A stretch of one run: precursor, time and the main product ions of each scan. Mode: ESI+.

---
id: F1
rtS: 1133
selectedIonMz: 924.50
mz_array: [532.327, 660.418, 690.384, 692.379, 696.395, 710.361, 712.331, 754.360, 824.248, 890.787, 897.501, 900.552, 902.554, 903.571, 904.865, 905.606, 906.317, 906.855, 906.948, 907.274, 907.538, 908.269, 908.541, 909.568, 910.587, 912.541, 913.488, 916.496, 917.600, 918.533, 919.530, 920.636, 921.584, 922.551, 922.594, 922.997]
intensity_array: [48, 58, 53, 51, 53, 36, 43, 53, 41, 38, 38, 53, 60, 43, 43, 53, 43, 56, 62, 48, 38, 38, 58, 39, 43, 36, 39, 41, 63, 75, 95, 46, 54, 100, 44, 63]

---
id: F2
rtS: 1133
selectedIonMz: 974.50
mz_array: [563.211, 616.420, 622.439, 690.390, 694.383, 770.304, 826.268, 842.246, 950.524, 950.740, 951.661, 952.651, 953.581, 954.674, 957.598, 958.535, 959.545, 960.151, 960.373, 960.481, 960.581, 960.745, 961.511, 963.710, 964.151, 966.075, 966.632, 968.583, 969.471, 969.862, 971.349, 971.550, 971.613, 972.538]
intensity_array: [30, 38, 30, 63, 29, 42, 34, 30, 29, 58, 34, 45, 31, 63, 40, 68, 42, 34, 40, 32, 79, 32, 40, 100, 34, 34, 26, 32, 32, 32, 85, 34, 37, 32]

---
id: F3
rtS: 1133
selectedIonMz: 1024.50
mz_array: [560.507, 942.190, 958.299, 1001.532, 1002.148, 1003.110, 1003.455, 1004.358, 1004.519, 1004.677, 1005.663, 1006.642, 1008.614, 1009.364, 1009.522, 1010.623, 1011.465, 1013.576, 1013.986, 1014.720, 1015.584, 1015.815, 1016.549, 1018.136, 1018.526, 1018.629, 1018.974, 1020.977, 1021.556, 1022.627]
intensity_array: [32, 36, 30, 47, 31, 49, 49, 31, 56, 59, 80, 93, 31, 37, 87, 43, 53, 50, 43, 68, 93, 59, 56, 31, 38, 59, 31, 31, 44, 100]

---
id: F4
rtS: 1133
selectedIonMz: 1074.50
mz_array: [112.894, 689.384, 695.166, 869.083, 1006.086, 1032.117, 1050.720, 1051.058, 1052.588, 1053.587, 1053.743, 1054.752, 1055.589, 1055.714, 1056.073, 1056.633, 1057.484, 1058.548, 1060.609, 1060.713, 1062.525, 1062.608, 1063.576, 1063.730, 1065.502, 1066.587, 1067.559, 1068.664, 1069.596, 1070.593, 1071.695, 1072.678]
intensity_array: [30, 28, 28, 31, 34, 34, 34, 77, 43, 60, 34, 34, 56, 30, 34, 43, 78, 48, 82, 35, 61, 52, 79, 78, 43, 52, 66, 35, 52, 53, 100, 52]

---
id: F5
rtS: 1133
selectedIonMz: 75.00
mz_array: [50.015, 53.002, 53.037, 55.052, 57.035, 57.065, 58.063, 58.995, 59.049, 60.044, 60.078, 61.030, 65.038, 69.043, 70.032, 70.063, 72.041, 72.078, 73.063]
intensity_array: [2, 8, 4, 4, 1, 2, 4, 1, 100, 7, 2, 14, 1, 22, 2, 7, 4, 9, 4]

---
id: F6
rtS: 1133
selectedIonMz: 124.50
mz_array: [51.024, 55.055, 57.070, 58.065, 59.050, 59.073, 60.049, 61.031, 65.040, 69.070, 70.065, 72.082, 73.065, 77.039, 78.037, 79.055, 86.064, 91.053, 93.036, 93.063, 103.053, 107.073, 108.076, 109.008, 109.076, 113.104, 114.093, 115.050, 116.065, 117.074, 118.087, 119.089, 121.030, 121.080, 122.061, 122.097]
intensity_array: [5, 6, 5, 53, 35, 22, 11, 5, 20, 4, 5, 21, 11, 8, 6, 9, 6, 10, 4, 6, 8, 4, 8, 4, 6, 3, 8, 6, 4, 5, 100, 16, 16, 8, 4, 8]

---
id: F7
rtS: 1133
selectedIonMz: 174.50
mz_array: [55.055, 57.071, 59.047, 73.065, 77.039, 91.055, 102.091, 105.035, 105.070, 107.080, 117.061, 120.083, 121.066, 123.121, 130.066, 133.066, 135.046, 135.114, 143.086, 144.082, 149.024, 149.120, 156.040, 156.081, 157.084, 158.099, 158.155, 159.086, 159.160, 161.102, 162.116, 163.039, 163.076, 169.083, 170.098, 171.097]
intensity_array: [8, 9, 7, 8, 12, 10, 13, 7, 7, 8, 11, 9, 7, 6, 8, 14, 16, 6, 6, 7, 31, 6, 10, 7, 15, 10, 100, 10, 8, 7, 18, 12, 13, 9, 21, 9]

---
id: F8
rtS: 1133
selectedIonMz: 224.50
mz_array: [69.070, 77.040, 81.070, 93.071, 95.086, 109.102, 117.068, 118.059, 119.084, 128.063, 129.070, 130.069, 145.103, 147.079, 149.021, 158.026, 159.063, 161.095, 163.077, 165.051, 173.080, 175.145, 177.133, 189.116, 203.145, 205.160, 206.157, 207.166, 214.092, 214.251, 217.108, 217.174, 219.174, 220.182, 221.183, 222.112]
intensity_array: [14, 11, 11, 20, 11, 15, 11, 12, 12, 11, 13, 16, 19, 11, 100, 15, 34, 17, 16, 29, 16, 15, 23, 19, 12, 63, 18, 26, 13, 14, 17, 12, 29, 28, 14, 33]

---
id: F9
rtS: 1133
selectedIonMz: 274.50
mz_array: [57.069, 69.068, 81.069, 95.084, 112.892, 119.085, 121.027, 121.100, 129.056, 133.100, 135.116, 149.022, 150.025, 185.115, 197.111, 201.045, 203.105, 205.088, 205.174, 207.096, 219.204, 229.092, 239.145, 253.221, 254.250, 255.176, 256.299, 257.303, 259.199, 263.159, 263.234, 267.160, 267.233, 269.217, 270.278, 270.312]
intensity_array: [3, 2, 2, 2, 2, 2, 3, 2, 3, 3, 2, 100, 13, 3, 2, 4, 2, 5, 2, 2, 2, 2, 2, 2, 2, 1, 13, 2, 2, 2, 2, 2, 1, 2, 3, 2]

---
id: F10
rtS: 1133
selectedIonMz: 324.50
mz_array: [58.065, 67.053, 91.054, 95.084, 105.034, 112.894, 113.057, 114.892, 119.084, 121.102, 131.080, 133.103, 147.079, 148.081, 161.131, 163.074, 181.059, 199.171, 207.118, 212.236, 231.174, 240.267, 241.272, 263.231, 279.223, 295.235, 301.134, 303.229, 304.299, 305.308, 306.202, 311.246, 313.240, 315.237, 317.116, 321.238]
intensity_array: [16, 7, 67, 7, 15, 14, 9, 7, 7, 7, 14, 7, 30, 7, 9, 59, 7, 8, 7, 9, 7, 100, 19, 9, 15, 7, 12, 7, 44, 8, 8, 13, 18, 9, 10, 7]

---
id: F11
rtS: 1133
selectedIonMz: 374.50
mz_array: [57.070, 95.086, 101.095, 105.033, 149.025, 163.075, 164.079, 167.035, 199.074, 299.164, 300.168, 301.251, 303.233, 305.246, 317.247, 329.248, 331.261, 335.300, 341.264, 343.166, 347.260, 349.301, 351.198, 353.243, 354.261, 355.284, 356.287, 358.301, 359.281, 363.210, 365.137, 365.275, 366.253, 367.224, 369.228, 370.203]
intensity_array: [6, 6, 8, 14, 20, 100, 10, 6, 45, 61, 9, 9, 7, 16, 12, 27, 7, 7, 7, 6, 27, 7, 14, 10, 6, 12, 6, 8, 7, 6, 34, 9, 6, 9, 10, 6]

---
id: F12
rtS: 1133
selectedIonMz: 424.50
mz_array: [85.030, 197.081, 199.070, 245.144, 249.186, 327.220, 353.254, 365.299, 367.289, 371.261, 377.306, 384.082, 385.310, 389.270, 390.273, 391.288, 399.245, 400.258, 400.344, 401.240, 401.344, 403.224, 405.304, 407.280, 408.286, 409.298, 411.253, 411.315, 413.292, 414.290, 415.263, 417.301, 419.249, 419.317, 421.237, 422.246]
intensity_array: [27, 21, 19, 20, 26, 20, 26, 23, 22, 44, 58, 24, 23, 88, 22, 20, 68, 38, 100, 39, 44, 50, 20, 65, 35, 26, 40, 26, 28, 29, 23, 27, 30, 30, 44, 21]

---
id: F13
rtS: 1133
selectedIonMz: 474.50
mz_array: [184.074, 221.087, 241.072, 297.135, 341.016, 371.204, 401.307, 417.312, 419.320, 425.318, 427.320, 429.098, 433.330, 435.320, 437.321, 439.326, 443.316, 445.123, 445.331, 446.117, 447.344, 451.244, 451.294, 455.226, 457.200, 457.291, 459.337, 460.316, 461.325, 462.333, 463.344, 465.271, 465.344, 467.264, 469.347, 471.342]
intensity_array: [35, 34, 69, 39, 81, 49, 59, 36, 57, 35, 42, 44, 36, 48, 44, 37, 33, 52, 98, 35, 48, 33, 41, 34, 56, 56, 91, 33, 62, 38, 90, 82, 36, 100, 56, 39]

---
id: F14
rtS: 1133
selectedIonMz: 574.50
mz_array: [157.122, 279.232, 341.306, 365.341, 517.390, 535.382, 551.397, 553.376, 554.355, 555.370, 557.372, 557.452, 558.360, 559.318, 559.399, 559.477, 560.322, 561.323, 562.324, 563.210, 563.330, 564.347, 565.342, 566.363, 567.327, 569.321, 569.411, 570.324, 571.342, 572.353]
intensity_array: [51, 25, 76, 26, 26, 35, 56, 81, 42, 26, 39, 44, 27, 47, 27, 39, 50, 50, 32, 24, 52, 36, 68, 27, 46, 87, 27, 31, 100, 32]

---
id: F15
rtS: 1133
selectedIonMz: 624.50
mz_array: [221.084, 281.054, 341.303, 355.069, 356.073, 357.064, 429.332, 565.317, 583.321, 600.457, 601.364, 601.493, 602.394, 603.398, 604.410, 605.356, 607.357, 608.447, 609.357, 610.186, 610.434, 611.191, 611.391, 612.182, 613.187, 613.394, 614.412, 615.362, 615.437, 616.176, 617.366, 618.403, 619.381, 620.407, 621.394, 622.428]
intensity_array: [12, 13, 35, 44, 19, 12, 16, 11, 24, 13, 25, 11, 13, 28, 18, 42, 26, 14, 27, 82, 19, 51, 16, 47, 19, 11, 13, 11, 20, 18, 11, 11, 100, 69, 48, 12]

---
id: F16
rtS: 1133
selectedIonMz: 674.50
mz_array: [184.074, 227.200, 341.018, 429.089, 616.180, 621.403, 651.301, 652.435, 653.326, 653.419, 654.431, 655.316, 655.438, 657.378, 659.400, 660.395, 661.338, 661.405, 661.479, 662.448, 663.251, 663.367, 664.445, 665.395, 665.461, 668.506, 669.338, 670.479, 671.356, 671.448, 672.328, 672.446]
intensity_array: [100, 40, 26, 32, 24, 18, 19, 35, 26, 52, 48, 52, 32, 38, 49, 31, 24, 35, 20, 29, 19, 53, 58, 24, 25, 20, 24, 24, 21, 35, 20, 31]

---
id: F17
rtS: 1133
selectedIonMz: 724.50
mz_array: [184.074, 227.204, 701.266, 701.404, 701.550, 702.545, 703.396, 703.572, 704.584, 705.416, 707.333, 707.402, 708.390, 708.486, 708.566, 710.515, 714.508, 715.355, 715.434, 716.462, 716.514, 717.390, 717.537, 718.551, 719.393, 719.548, 720.377, 721.409, 721.521, 724.505]
intensity_array: [90, 12, 9, 20, 15, 12, 11, 100, 45, 11, 9, 9, 13, 33, 12, 11, 11, 12, 22, 15, 18, 11, 48, 30, 51, 11, 22, 9, 10, 17]

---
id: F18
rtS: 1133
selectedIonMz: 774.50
mz_array: [184.073, 185.074, 227.202, 575.461, 737.457, 738.465, 750.558, 752.490, 753.433, 753.510, 755.497, 756.546, 757.549, 758.220, 758.564, 759.202, 759.417, 759.568, 760.223, 760.570, 761.571, 763.423, 764.424, 765.414, 765.535, 766.565, 767.499, 768.523, 770.492, 772.414, 774.500]
intensity_array: [51, 3, 2, 2, 5, 3, 2, 4, 3, 4, 2, 6, 4, 3, 100, 3, 5, 48, 4, 15, 2, 7, 4, 2, 3, 2, 2, 2, 2, 2, 2]

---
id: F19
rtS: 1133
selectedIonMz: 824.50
mz_array: [184.076, 421.236, 437.205, 577.529, 761.466, 762.464, 802.167, 802.532, 804.022, 804.554, 805.540, 806.567, 807.231, 807.447, 807.581, 808.439, 808.592, 809.494, 809.590, 810.404, 811.527, 812.474, 813.363, 815.515, 817.491, 818.513, 818.612, 819.524, 819.574, 820.532, 821.533, 822.414, 822.528]
intensity_array: [39, 9, 10, 8, 16, 12, 8, 10, 14, 33, 13, 100, 12, 22, 60, 13, 59, 9, 29, 10, 9, 9, 15, 14, 14, 14, 10, 16, 11, 99, 52, 10, 32]

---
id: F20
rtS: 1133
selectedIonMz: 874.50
mz_array: [604.477, 662.398, 676.405, 718.390, 796.519, 851.466, 852.473, 853.468, 853.628, 854.543, 855.499, 856.514, 857.313, 857.515, 858.507, 859.541, 860.354, 861.400, 862.424, 862.506, 862.623, 863.592, 864.565, 865.528, 865.648, 866.496, 867.377, 867.482, 868.567, 870.548, 871.589, 872.509]
intensity_array: [31, 28, 40, 38, 44, 85, 63, 52, 30, 59, 51, 35, 45, 44, 56, 47, 26, 28, 45, 28, 58, 100, 28, 35, 31, 28, 26, 33, 39, 35, 42, 60]

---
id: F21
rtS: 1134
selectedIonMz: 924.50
mz_array: [437.211, 521.200, 627.531, 628.497, 680.388, 690.391, 692.375, 694.385, 798.488, 808.295, 812.276, 900.529, 901.514, 902.861, 904.537, 905.535, 906.400, 906.490, 907.230, 907.521, 908.225, 909.294, 909.408, 912.515, 917.475, 918.513, 919.461, 919.639, 920.454, 921.252, 921.497, 922.564, 922.717, 922.917]
intensity_array: [40, 44, 52, 39, 59, 44, 44, 37, 37, 37, 50, 53, 100, 63, 53, 63, 42, 45, 40, 71, 76, 34, 63, 53, 37, 40, 79, 63, 48, 66, 37, 59, 56, 42]

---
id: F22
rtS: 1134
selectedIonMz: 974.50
mz_array: [112.894, 338.685, 521.177, 544.506, 557.235, 618.461, 635.229, 660.454, 808.279, 826.249, 846.232, 950.513, 951.533, 952.578, 953.428, 954.513, 954.880, 955.412, 957.501, 957.599, 958.177, 959.012, 960.225, 960.802, 961.507, 963.502, 964.516, 964.829, 965.414, 965.555, 966.197, 969.543, 970.026, 970.549, 970.616, 972.656]
intensity_array: [38, 42, 68, 51, 41, 40, 40, 44, 59, 63, 54, 85, 89, 64, 42, 39, 42, 42, 57, 57, 78, 100, 64, 54, 50, 100, 57, 43, 86, 71, 39, 93, 64, 43, 39, 79]

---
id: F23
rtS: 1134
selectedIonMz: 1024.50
mz_array: [112.899, 583.302, 602.351, 614.375, 622.452, 623.291, 694.377, 737.425, 882.138, 939.238, 951.300, 960.163, 982.415, 1000.174, 1001.421, 1002.694, 1004.644, 1005.457, 1007.556, 1009.000, 1009.579, 1009.664, 1009.772, 1010.441, 1013.397, 1014.765, 1017.343, 1018.830, 1019.636, 1020.634, 1022.586]
intensity_array: [30, 27, 28, 28, 28, 28, 37, 31, 34, 35, 35, 61, 36, 36, 54, 36, 45, 36, 81, 36, 72, 45, 36, 54, 55, 55, 36, 36, 100, 36, 63]

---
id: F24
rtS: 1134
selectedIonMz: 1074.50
mz_array: [112.894, 747.816, 980.126, 992.088, 1027.675, 1050.995, 1051.205, 1051.654, 1052.611, 1052.982, 1053.395, 1054.549, 1057.010, 1057.536, 1058.333, 1059.623, 1059.676, 1060.722, 1061.558, 1061.683, 1062.674, 1063.705, 1064.692, 1065.664, 1066.637, 1066.841, 1068.610, 1068.791, 1069.618, 1070.695, 1071.605, 1071.725, 1072.695]
intensity_array: [24, 22, 26, 26, 26, 27, 27, 40, 53, 33, 33, 23, 27, 100, 60, 27, 37, 71, 51, 27, 84, 27, 47, 40, 27, 40, 40, 41, 27, 67, 27, 34, 54]

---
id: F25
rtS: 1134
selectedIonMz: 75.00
mz_array: [51.020, 53.002, 53.039, 55.053, 56.047, 57.050, 58.028, 58.062, 59.049, 60.050, 60.081, 61.030, 61.040, 65.036, 69.044, 70.040, 70.065, 72.080]
intensity_array: [3, 8, 7, 4, 2, 2, 2, 4, 100, 10, 3, 4, 2, 2, 14, 3, 10, 2]

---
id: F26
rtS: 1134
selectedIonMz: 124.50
mz_array: [58.065, 59.049, 59.074, 61.033, 65.039, 67.050, 70.065, 71.054, 72.080, 73.067, 77.040, 79.056, 80.052, 86.061, 91.057, 93.056, 94.035, 94.061, 96.073, 102.097, 103.056, 106.068, 107.053, 107.077, 108.079, 109.075, 111.094, 114.092, 115.090, 118.087, 119.062, 119.087, 120.060, 121.033, 121.091, 122.097]
intensity_array: [56, 49, 15, 3, 18, 8, 6, 5, 12, 11, 7, 4, 5, 4, 7, 5, 4, 5, 3, 4, 5, 7, 5, 10, 16, 14, 6, 9, 9, 100, 4, 10, 7, 20, 8, 10]

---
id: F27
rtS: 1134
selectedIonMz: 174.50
mz_array: [59.048, 73.066, 77.038, 91.055, 102.094, 105.036, 105.071, 107.047, 112.895, 116.059, 117.055, 118.080, 123.084, 130.157, 131.072, 132.083, 133.066, 133.102, 135.048, 135.104, 136.048, 149.022, 149.114, 151.065, 152.141, 158.097, 158.155, 160.098, 162.117, 163.037, 163.121, 164.078, 165.080, 170.093, 171.095, 171.143]
intensity_array: [16, 18, 12, 12, 12, 16, 15, 11, 9, 13, 9, 8, 12, 10, 10, 13, 21, 8, 34, 23, 9, 38, 20, 10, 10, 19, 100, 9, 28, 8, 15, 10, 9, 21, 11, 9]

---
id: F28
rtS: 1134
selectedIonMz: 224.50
mz_array: [55.055, 57.070, 73.065, 77.039, 89.061, 91.055, 119.084, 129.070, 135.074, 135.118, 137.100, 145.102, 147.114, 149.024, 155.075, 159.062, 161.096, 165.057, 173.082, 177.053, 177.127, 181.093, 189.124, 193.158, 201.105, 203.127, 204.144, 205.158, 206.159, 207.171, 209.188, 214.090, 217.107, 219.174, 220.182, 222.112]
intensity_array: [11, 12, 12, 17, 11, 17, 13, 22, 12, 13, 15, 30, 18, 89, 14, 35, 11, 16, 13, 11, 17, 12, 12, 13, 15, 20, 12, 100, 14, 29, 13, 11, 21, 21, 30, 22]

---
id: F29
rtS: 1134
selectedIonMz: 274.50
mz_array: [57.070, 95.086, 107.089, 112.897, 119.085, 121.027, 121.103, 123.119, 129.057, 133.094, 147.119, 149.024, 150.027, 153.051, 175.112, 185.121, 201.046, 205.088, 217.195, 219.154, 221.116, 225.184, 249.190, 253.217, 254.250, 255.194, 256.302, 257.303, 259.203, 263.236, 267.196, 268.212, 269.123, 270.279, 270.321, 271.276]
intensity_array: [4, 2, 2, 2, 2, 2, 2, 2, 4, 2, 2, 100, 11, 1, 1, 4, 3, 8, 1, 3, 2, 1, 2, 2, 2, 2, 10, 3, 5, 1, 2, 2, 2, 2, 3, 2]

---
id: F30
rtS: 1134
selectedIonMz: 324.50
mz_array: [58.065, 67.054, 81.069, 91.054, 92.058, 98.984, 105.034, 112.897, 113.059, 119.086, 131.076, 145.106, 147.081, 151.105, 163.076, 164.079, 221.190, 240.271, 241.275, 277.219, 279.226, 286.201, 295.228, 303.230, 304.301, 305.305, 307.179, 311.262, 313.239, 314.185, 317.118, 317.219, 318.214, 319.113, 319.231, 321.243]
intensity_array: [19, 5, 5, 63, 6, 6, 11, 10, 9, 6, 9, 7, 32, 6, 51, 8, 7, 100, 14, 6, 7, 6, 6, 6, 34, 8, 7, 9, 21, 7, 10, 7, 6, 6, 7, 5]

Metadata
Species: Homo sapiens
Mass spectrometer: TripleTOF 5600+
Run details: material: serum; method: SWATH positive mode; clinical group: NASH with hepatocellular carcinoma
Title: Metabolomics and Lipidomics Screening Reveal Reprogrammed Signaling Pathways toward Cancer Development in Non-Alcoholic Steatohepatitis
